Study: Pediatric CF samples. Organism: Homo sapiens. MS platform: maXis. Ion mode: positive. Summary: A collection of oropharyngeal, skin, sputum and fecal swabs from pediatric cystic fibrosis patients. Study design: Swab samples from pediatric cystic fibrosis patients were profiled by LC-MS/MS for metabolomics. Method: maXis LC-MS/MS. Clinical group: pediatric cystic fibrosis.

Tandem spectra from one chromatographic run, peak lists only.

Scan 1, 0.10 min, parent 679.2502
- Vs [>70%]: 365.135
- S [30-70%]: 337.103
- M [10-30%]: 366.138	338.108
- W [<10%]: 367.150

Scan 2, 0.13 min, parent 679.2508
- Vs [>70%]: 365.135
- S [30-70%]: 337.103
- M [10-30%]: 366.143
- W [<10%]: 365.079	338.104	105.033

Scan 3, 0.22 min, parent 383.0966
- Vs [>70%]: 149.059	105.034
- M [10-30%]: 225.058	199.044
- W [<10%]: 355.102	253.054	207.050	201.044	181.032	150.060

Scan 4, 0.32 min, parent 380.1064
- Vs [>70%]: 203.052
- S [30-70%]: 200.044
- M [10-30%]: 191.038
- W [<10%]: 201.048	182.035	161.029	155.028	149.058

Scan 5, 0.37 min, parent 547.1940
- Vs [>70%]: 337.103
- M [10-30%]: 338.107	233.077
- W [<10%]: 339.108

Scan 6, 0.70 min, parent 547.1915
- Vs [>70%]: 337.103
- M [10-30%]: 338.106	233.078
- W [<10%]: 339.109

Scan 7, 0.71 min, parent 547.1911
- Vs [>70%]: 337.104
- M [10-30%]: 338.104	233.076
- W [<10%]: 339.112

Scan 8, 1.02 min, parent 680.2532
- Vs [>70%]: 365.134
- S [30-70%]: 337.104
- M [10-30%]: 366.140
- W [<10%]: 339.114	338.106

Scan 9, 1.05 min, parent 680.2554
- Vs [>70%]: 365.133
- S [30-70%]: 337.104
- M [10-30%]: 366.140	338.103
- W [<10%]: 243.113	243.095

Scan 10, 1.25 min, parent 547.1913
- Vs [>70%]: 337.104
- M [10-30%]: 338.109	233.076
- W [<10%]: 428.425	363.880	343.092	234.082	215.024	149.056	129.052

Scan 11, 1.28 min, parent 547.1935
- Vs [>70%]: 337.104
- M [10-30%]: 338.105	233.079
- W [<10%]: 446.807	443.408	366.906	355.102	337.192	336.861	105.032

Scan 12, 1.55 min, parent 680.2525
- Vs [>70%]: 365.136
- S [30-70%]: 366.140	337.102
- W [<10%]: 663.887	597.188	367.138	338.109

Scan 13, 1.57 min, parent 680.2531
- Vs [>70%]: 365.136
- S [30-70%]: 337.102
- M [10-30%]: 366.139
- W [<10%]: 367.141	338.107

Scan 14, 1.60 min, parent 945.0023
- Vs [>70%]: 944.989	337.100
- M [10-30%]: 828.829	789.568	714.020	676.746	365.141	346.913	295.123	290.181

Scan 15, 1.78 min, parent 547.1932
- Vs [>70%]: 337.104
- M [10-30%]: 338.113	233.078
- W [<10%]: 457.076	399.075	341.015	339.107	335.083	316.072	234.078

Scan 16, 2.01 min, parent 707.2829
- Vs [>70%]: 365.135
- M [10-30%]: 366.137	233.076
- W [<10%]: 584.028	556.960	478.040	411.047	338.111	315.091	312.829

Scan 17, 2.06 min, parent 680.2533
- Vs [>70%]: 365.136
- S [30-70%]: 337.103
- M [10-30%]: 366.139	338.109
- W [<10%]: 522.313	515.956	426.955	394.485	367.141	339.108

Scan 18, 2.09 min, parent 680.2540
- Vs [>70%]: 365.135
- S [30-70%]: 337.103
- M [10-30%]: 366.138
- W [<10%]: 367.142	338.108	149.061

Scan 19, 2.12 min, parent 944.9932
- Vs [>70%]: 945.003	337.111
- S [30-70%]: 682.657	450.935	406.029	337.084	233.077	225.076	183.096

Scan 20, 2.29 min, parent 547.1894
- Vs [>70%]: 337.102
- M [10-30%]: 338.109	233.080
- W [<10%]: 524.783	469.006	355.103	337.261	320.844	318.840	234.082

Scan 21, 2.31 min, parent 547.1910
- Vs [>70%]: 337.106
- M [10-30%]: 338.104	233.079
- W [<10%]: 460.162	355.135	340.014	327.071	267.055	149.062	79.875

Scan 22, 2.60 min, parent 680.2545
- Vs [>70%]: 365.136
- S [30-70%]: 337.104
- M [10-30%]: 366.138	338.105

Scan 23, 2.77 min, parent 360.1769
- Vs [>70%]: 105.034
- S [30-70%]: 163.077
- M [10-30%]: 112.990
- W [<10%]: 331.149	313.200	181.052	164.078	149.016	146.026	91.056

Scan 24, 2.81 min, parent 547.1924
- Vs [>70%]: 337.103
- M [10-30%]: 338.108	233.076
- W [<10%]: 408.670	365.138	314.045	237.026	234.080	167.053	152.081

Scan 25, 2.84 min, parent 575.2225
- Vs [>70%]: 365.136
- S [30-70%]: 337.102	261.107
- M [10-30%]: 366.137	338.110
- W [<10%]: 484.899	374.991	365.090	311.980	248.115

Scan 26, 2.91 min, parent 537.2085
- Vs [>70%]: 337.104
- M [10-30%]: 338.105	225.109
- W [<10%]: 381.992	365.146	365.110	311.074	223.090	195.027	143.108

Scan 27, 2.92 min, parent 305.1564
- Vs [>70%]: 305.156
- M [10-30%]: 288.043	261.101	215.020	179.084	139.058	116.003
- W [<10%]: 199.044	179.000	161.058

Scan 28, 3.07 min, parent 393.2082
- Vs [>70%]: 393.206
- M [10-30%]: 167.068
- W [<10%]: 391.196	297.943	292.109	287.966	213.117	203.099	195.083	105.032

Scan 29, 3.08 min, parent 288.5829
- Vs [>70%]: 139.040
- S [30-70%]: 147.045
- M [10-30%]: 261.031	185.084	179.070	154.059	140.985	128.986	105.035	98.975

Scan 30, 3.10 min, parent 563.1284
- Vs [>70%]: 251.126
- M [10-30%]: 517.128	385.075	366.143	365.135	338.101	337.104
- W [<10%]: 403.089	252.126	149.059

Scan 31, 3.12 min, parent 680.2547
- Vs [>70%]: 365.135
- S [30-70%]: 337.103
- M [10-30%]: 366.137	338.107
- W [<10%]: 367.142

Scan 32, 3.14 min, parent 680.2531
- Vs [>70%]: 365.134
- S [30-70%]: 337.104
- M [10-30%]: 366.138	338.108
- W [<10%]: 367.139

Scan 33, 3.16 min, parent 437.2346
- Vs [>70%]: 437.237
- M [10-30%]: 303.071
- W [<10%]: 312.119	280.066	269.097	250.075	243.067	232.101	145.049	106.037

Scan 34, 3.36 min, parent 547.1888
- Vs [>70%]: 337.105
- M [10-30%]: 338.104	233.075
- W [<10%]: 481.250	375.911	370.025	365.128	339.104	305.140	277.058

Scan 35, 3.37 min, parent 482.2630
- Vs [>70%]: 482.261
- M [10-30%]: 267.157	215.023	105.032
- W [<10%]: 381.791	337.105	251.123	243.111	170.118	137.093

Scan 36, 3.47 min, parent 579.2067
- Vs [>70%]: 337.104
- S [30-70%]: 338.108	267.155
- M [10-30%]: 365.132	265.140	167.067
- W [<10%]: 579.211	387.143	263.120	193.082

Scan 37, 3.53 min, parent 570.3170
- Vs [>70%]: 570.316
- S [30-70%]: 249.111
- M [10-30%]: 523.273	399.346	373.113	356.103	337.101	280.105	189.098	149.058

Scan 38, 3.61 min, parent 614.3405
- Vs [>70%]: 614.343
- M [10-30%]: 365.136	341.134	268.157	267.154	253.141	235.099	181.050	167.068
- W [<10%]: 217.123

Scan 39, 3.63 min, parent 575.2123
- Vs [>70%]: 575.208	365.134	337.104
- S [30-70%]: 261.106
- M [10-30%]: 329.148	329.126	301.132	287.055	267.159	209.147

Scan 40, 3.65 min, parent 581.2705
- Vs [>70%]: 267.156
- M [10-30%]: 337.104	268.160

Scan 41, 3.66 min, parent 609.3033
- Vs [>70%]: 267.156
- M [10-30%]: 365.138	268.158
- W [<10%]: 451.162	337.106	295.146	293.135	269.164	227.160

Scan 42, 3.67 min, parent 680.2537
- Vs [>70%]: 365.134
- S [30-70%]: 337.104
- M [10-30%]: 366.138	338.107
- W [<10%]: 367.139	181.051

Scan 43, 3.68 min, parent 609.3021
- Vs [>70%]: 267.155
- M [10-30%]: 365.132	337.102	293.138	268.162
- W [<10%]: 367.131	366.143	295.153	265.140	261.094

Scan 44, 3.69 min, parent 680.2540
- Vs [>70%]: 365.134
- S [30-70%]: 337.102
- M [10-30%]: 366.138
- W [<10%]: 367.139	338.107	243.100	181.050

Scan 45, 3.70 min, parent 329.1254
- Vs [>70%]: 149.060
- S [30-70%]: 105.034
- M [10-30%]: 283.117	225.059
- W [<10%]: 215.000	187.065	167.069	123.080	107.048	91.057

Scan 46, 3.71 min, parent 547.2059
- Vs [>70%]: 337.105
- S [30-70%]: 338.108
- M [10-30%]: 547.211
- W [<10%]: 458.023	351.083	267.156	265.119	233.079	178.050	133.081

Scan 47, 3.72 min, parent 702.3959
- Vs [>70%]: 702.394
- M [10-30%]: 365.136	163.076
- W [<10%]: 640.227	518.051	483.195	418.134	411.088	181.048	82.039

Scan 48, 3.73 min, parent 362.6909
- Vs [>70%]: 163.074	105.033
- M [10-30%]: 259.082	181.048	167.066	164.080	153.091	137.066	131.047	106.037

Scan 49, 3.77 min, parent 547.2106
- Vs [>70%]: 337.105
- S [30-70%]: 547.210
- M [10-30%]: 338.106	233.077
- W [<10%]: 365.140	343.094	263.134	234.086	213.155	177.066

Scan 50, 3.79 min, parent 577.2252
- Vs [>70%]: 365.135	337.103	265.141
- S [30-70%]: 577.228
- M [10-30%]: 366.143	338.111	263.121	261.107
- W [<10%]: 262.112	233.072

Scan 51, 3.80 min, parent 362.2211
- Vs [>70%]: 163.075	105.034
- M [10-30%]: 164.080
- W [<10%]: 281.053	207.100	197.015	193.196	181.049	137.056	106.038

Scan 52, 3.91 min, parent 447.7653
- Vs [>70%]: 283.174	233.075	133.084	89.060
- S [30-70%]: 391.188	269.093	263.085	262.136	227.137	221.142

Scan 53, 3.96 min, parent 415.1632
- Vs [>70%]: 245.068
- S [30-70%]: 263.080	227.057
- M [10-30%]: 285.061	264.083	233.114	233.080	232.096	215.019	149.057

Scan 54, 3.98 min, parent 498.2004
- Vs [>70%]: 281.152	107.050
- S [30-70%]: 268.095	187.111
- M [10-30%]: 498.201	417.174	282.156	259.089	188.114	133.065

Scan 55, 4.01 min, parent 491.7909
- Vs [>70%]: 133.086	89.059
- S [30-70%]: 337.095	283.174	261.107	233.078	221.136	177.113	144.077	87.044

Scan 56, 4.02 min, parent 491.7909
- Vs [>70%]: 233.074	133.084
- S [30-70%]: 388.112	337.109	309.059	301.091	281.137	279.069	181.048	177.109

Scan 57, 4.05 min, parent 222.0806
- Vs [>70%]: 199.045
- S [30-70%]: 105.034
- M [10-30%]: 207.053	201.042	200.045	182.035	181.036	163.024	149.059
- W [<10%]: 145.014

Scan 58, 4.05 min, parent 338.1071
- Vs [>70%]: 215.022
- S [30-70%]: 197.011	179.001	105.034
- M [10-30%]: 285.062	267.053	219.014	216.025	160.991	149.059

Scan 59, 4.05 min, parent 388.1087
- Vs [>70%]: 285.063	282.081
- S [30-70%]: 267.052	181.049	105.035
- M [10-30%]: 371.076	233.078	215.023	149.060
- W [<10%]: 163.027

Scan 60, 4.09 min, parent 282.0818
- Vs [>70%]: 215.020	105.034
- S [30-70%]: 201.045	200.045	179.003	160.989	149.058
- M [10-30%]: 267.052	197.010	163.027

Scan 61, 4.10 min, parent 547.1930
- Vs [>70%]: 337.103
- M [10-30%]: 338.105	233.077
- W [<10%]: 339.107	181.048

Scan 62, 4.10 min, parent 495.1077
- Vs [>70%]: 285.066	215.021	151.039
- S [30-70%]: 267.051	249.042
- M [10-30%]: 285.022	197.012	181.047	179.000	160.991

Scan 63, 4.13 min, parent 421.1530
- Vs [>70%]: 149.058
- S [30-70%]: 247.083	233.080	229.076	105.031
- M [10-30%]: 281.030	230.078	217.076	211.067	165.035

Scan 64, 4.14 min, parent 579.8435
- Vs [>70%]: 337.104	133.086
- S [30-70%]: 367.140	366.145	283.176	221.139	177.111	166.087
- M [10-30%]: 365.136	232.130

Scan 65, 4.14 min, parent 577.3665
- Vs [>70%]: 365.134
- M [10-30%]: 366.139	337.102
- W [<10%]: 367.143	261.108	233.077	221.137	177.110	144.076	133.085

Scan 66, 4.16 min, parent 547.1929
- Vs [>70%]: 337.103
- M [10-30%]: 338.105	233.078

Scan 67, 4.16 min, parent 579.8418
- Vs [>70%]: 337.100
- S [30-70%]: 366.139	365.128	267.154	133.086
- M [10-30%]: 367.145	339.105	265.138	263.123	177.109

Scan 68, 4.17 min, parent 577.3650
- Vs [>70%]: 365.135
- M [10-30%]: 366.137	337.104
- W [<10%]: 367.146	338.108	263.089	261.108	233.080	177.111	133.084

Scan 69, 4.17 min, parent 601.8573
- Vs [>70%]: 177.111	133.085
- S [30-70%]: 365.133	337.102	221.138	89.062
- M [10-30%]: 407.051	309.186	283.171	166.091

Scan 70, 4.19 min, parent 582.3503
- Vs [>70%]: 337.103
- S [30-70%]: 267.153
- M [10-30%]: 529.945	459.071	413.142	408.101	365.135	338.113	268.080	265.138

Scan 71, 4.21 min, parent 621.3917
- Vs [>70%]: 277.104
- S [30-70%]: 365.131	337.104	133.085
- M [10-30%]: 307.163	305.139	279.159	239.146	188.105	177.115

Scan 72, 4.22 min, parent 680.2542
- Vs [>70%]: 365.136
- S [30-70%]: 337.104
- M [10-30%]: 366.139	338.108
- W [<10%]: 367.145	243.100

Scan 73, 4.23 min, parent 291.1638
- Vs [>70%]: 193.091
- M [10-30%]: 273.156	231.107	209.068	195.089	194.093	175.082
- W [<10%]: 191.059	177.078	137.093

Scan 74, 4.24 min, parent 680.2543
- Vs [>70%]: 365.134
- S [30-70%]: 337.103
- M [10-30%]: 366.138
- W [<10%]: 367.137	338.106

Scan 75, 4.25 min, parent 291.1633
- Vs [>70%]: 193.092
- M [10-30%]: 273.154	209.070	195.089	194.093	175.081
- W [<10%]: 231.105	199.050	176.084	157.070

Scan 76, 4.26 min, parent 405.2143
- Vs [>70%]: 209.069
- S [30-70%]: 191.059
- M [10-30%]: 173.048
- W [<10%]: 362.991	233.081	227.084	211.072	210.074	199.046	105.035

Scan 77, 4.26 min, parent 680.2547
- Vs [>70%]: 365.134
- S [30-70%]: 337.101
- M [10-30%]: 366.141	338.107
- W [<10%]: 367.141

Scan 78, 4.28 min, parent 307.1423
- Vs [>70%]: 209.070
- M [10-30%]: 191.057	155.037
- W [<10%]: 227.079	211.067	210.073	192.063	191.136	173.047	167.030

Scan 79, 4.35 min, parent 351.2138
- Vs [>70%]: 351.213
- S [30-70%]: 105.035
- M [10-30%]: 349.201	155.072
- W [<10%]: 305.197	215.016	200.047	153.002	123.078	77.009

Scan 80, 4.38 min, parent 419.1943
- Vs [>70%]: 247.083
- M [10-30%]: 315.082	265.094	248.086	229.075	219.084	215.021	211.061	201.079	197.013

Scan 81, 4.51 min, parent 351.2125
- Vs [>70%]: 351.213
- M [10-30%]: 349.192
- W [<10%]: 333.204	233.098	215.026	207.080	169.042	153.090	147.083	111.083

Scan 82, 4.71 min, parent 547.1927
- Vs [>70%]: 337.103
- M [10-30%]: 338.109	233.079
- W [<10%]: 365.130	339.111	338.172	307.189	261.108	234.081	137.060

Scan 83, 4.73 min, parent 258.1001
- Vs [>70%]: 105.033
- S [30-70%]: 163.075
- M [10-30%]: 215.020	197.011	164.081	106.037
- W [<10%]: 219.114	198.010	179.001	93.069

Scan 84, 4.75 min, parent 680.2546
- Vs [>70%]: 365.136
- S [30-70%]: 337.104
- M [10-30%]: 366.139	338.109
- W [<10%]: 367.138

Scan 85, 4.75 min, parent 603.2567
- Vs [>70%]: 365.133
- M [10-30%]: 366.139	261.111
- W [<10%]: 515.184	491.032	367.139	363.179	337.110	291.168	265.171

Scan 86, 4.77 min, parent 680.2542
- Vs [>70%]: 365.135
- S [30-70%]: 337.103
- M [10-30%]: 366.138	338.107
- W [<10%]: 367.138

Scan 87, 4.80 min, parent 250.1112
- Vs [>70%]: 239.075	199.044
- S [30-70%]: 105.033
- M [10-30%]: 240.079	221.064	203.055	201.042	200.044	181.036	135.052

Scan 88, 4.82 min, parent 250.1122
- Vs [>70%]: 199.045	105.034
- S [30-70%]: 239.075	221.064	200.047
- M [10-30%]: 240.078	223.061	203.056	163.023	135.053

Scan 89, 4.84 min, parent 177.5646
- Vs [>70%]: 105.034
- M [10-30%]: 151.029	130.997	115.007
- W [<10%]: 176.030	171.049	153.003	116.987	112.993	106.034

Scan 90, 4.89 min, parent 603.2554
- Vs [>70%]: 365.135
- S [30-70%]: 261.109
- M [10-30%]: 366.139
- W [<10%]: 262.112	243.102	215.022

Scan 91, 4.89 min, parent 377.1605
- Vs [>70%]: 258.101
- S [30-70%]: 313.094	295.085	215.021	197.083
- M [10-30%]: 277.075	197.012	191.059	179.001	105.033

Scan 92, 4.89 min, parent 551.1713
- Vs [>70%]: 331.061	313.095	295.084	215.023
- S [30-70%]: 277.076	197.012
- M [10-30%]: 333.057	314.099	313.054	261.107

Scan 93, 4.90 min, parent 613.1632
- Vs [>70%]: 393.052
- S [30-70%]: 375.040
- M [10-30%]: 394.051	376.044
- W [<10%]: 395.044	373.068	313.097	289.028	271.010	261.111

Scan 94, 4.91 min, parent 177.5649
- Vs [>70%]: 105.033
- S [30-70%]: 167.025	149.010
- M [10-30%]: 147.981	147.035	131.002	112.990	110.975
- W [<10%]: 151.026	91.055

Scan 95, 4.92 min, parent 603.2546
- Vs [>70%]: 365.135
- S [30-70%]: 261.109
- M [10-30%]: 366.137
- W [<10%]: 387.210	367.141	262.114

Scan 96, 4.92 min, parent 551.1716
- Vs [>70%]: 331.058	313.095	295.084	215.023
- S [30-70%]: 277.076	261.107	197.011	179.001
- M [10-30%]: 333.057	313.045

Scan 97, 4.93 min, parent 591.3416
- Vs [>70%]: 353.227	261.109
- M [10-30%]: 371.227	354.226	335.204	271.138	262.112
- W [<10%]: 372.227	365.133	351.212

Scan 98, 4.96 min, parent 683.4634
- Vs [>70%]: 353.227
- M [10-30%]: 387.206	371.225	366.139	365.136	354.229	338.104	337.102
- W [<10%]: 372.229	369.191

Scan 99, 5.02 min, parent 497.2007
- Vs [>70%]: 261.108
- M [10-30%]: 497.195	262.111	259.092
- W [<10%]: 437.174	378.149	175.111	157.102	117.071	105.033

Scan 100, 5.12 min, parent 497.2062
- Vs [>70%]: 259.093
- S [30-70%]: 261.110
- M [10-30%]: 260.096
- W [<10%]: 438.180	437.163	377.154	215.019	205.077	175.114	147.079
